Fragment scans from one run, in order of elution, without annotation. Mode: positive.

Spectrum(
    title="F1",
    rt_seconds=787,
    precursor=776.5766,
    ions={158.970: 92, 226.953: 99, 232.897: 72, 242.936: 66, 294.941: 78, 430.918: 83, 515.890: 65, 644.051: 65, 773.291: 67, 773.592: 100}
)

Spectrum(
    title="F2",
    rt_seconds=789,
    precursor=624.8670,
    ions={158.962: 24, 177.121: 20, 216.920: 54, 218.919: 28, 226.953: 100, 432.257: 19, 603.248: 21, 621.356: 19, 621.419: 33, 622.417: 35}
)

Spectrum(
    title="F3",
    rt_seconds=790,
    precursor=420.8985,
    ions={158.965: 29, 216.926: 16, 226.950: 19, 234.116: 13, 277.179: 12, 321.165: 12, 362.292: 11, 418.372: 13, 419.272: 100, 419.309: 40}
)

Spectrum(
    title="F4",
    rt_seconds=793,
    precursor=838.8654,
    ions={158.965: 10, 226.951: 56, 294.937: 12, 362.928: 54, 430.916: 100, 431.915: 19, 432.924: 8, 498.901: 16, 566.894: 20, 634.870: 7}
)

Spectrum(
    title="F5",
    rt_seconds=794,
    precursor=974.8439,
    ions={226.951: 42, 362.924: 52, 430.912: 100, 432.929: 20, 468.511: 24, 498.900: 25, 498.974: 21, 566.885: 42, 634.879: 56, 702.852: 23}
)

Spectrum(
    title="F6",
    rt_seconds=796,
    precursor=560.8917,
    ions={62.913: 31, 104.108: 32, 191.181: 35, 232.927: 34, 288.925: 100, 417.366: 36, 474.032: 32, 544.493: 32, 558.468: 34, 559.225: 40}
)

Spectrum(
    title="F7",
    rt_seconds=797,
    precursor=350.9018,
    ions={214.920: 100, 232.932: 51, 238.122: 34, 244.880: 33, 248.880: 32, 282.913: 92, 296.192: 35, 327.830: 35, 347.964: 32, 349.181: 48}
)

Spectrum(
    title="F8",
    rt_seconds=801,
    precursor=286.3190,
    ions={125.990: 49, 126.032: 44, 136.931: 100, 160.962: 43, 174.902: 46, 176.938: 44, 202.093: 53, 204.784: 46, 207.066: 59, 233.918: 45}
)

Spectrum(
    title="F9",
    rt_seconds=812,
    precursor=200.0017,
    ions={98.942: 42, 116.982: 100, 120.952: 70, 122.947: 59, 138.960: 60, 147.000: 52, 156.972: 81, 158.979: 47, 174.979: 57, 194.984: 40}
)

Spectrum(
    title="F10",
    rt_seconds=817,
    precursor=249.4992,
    ions={108.084: 47, 129.056: 46, 144.020: 52, 152.953: 100, 174.908: 66, 183.923: 54, 185.930: 79, 191.933: 50, 215.937: 52, 226.962: 60}
)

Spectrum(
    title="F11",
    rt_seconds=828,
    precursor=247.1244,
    ions={105.074: 42, 135.053: 100, 135.956: 40, 145.066: 33, 146.992: 32, 177.900: 33, 182.937: 40, 188.144: 35, 192.877: 35, 205.922: 33}
)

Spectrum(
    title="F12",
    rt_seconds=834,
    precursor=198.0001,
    ions={115.018: 45, 116.924: 42, 117.935: 45, 120.952: 100, 122.950: 63, 136.974: 46, 156.965: 86, 174.973: 45, 176.974: 44, 194.992: 52}
)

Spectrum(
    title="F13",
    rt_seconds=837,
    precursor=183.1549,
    ions={98.962: 32, 111.969: 40, 118.945: 43, 118.962: 36, 120.024: 42, 120.952: 100, 126.966: 73, 140.950: 43, 148.970: 55, 174.984: 48}
)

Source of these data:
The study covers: Acropora, Porites
MS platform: maXis
Setting: Flint island
Method: maXis qTOF positive mode
Material: coral or algae tissue disc
Extract: 70% methanol
Transect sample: B
Dataset: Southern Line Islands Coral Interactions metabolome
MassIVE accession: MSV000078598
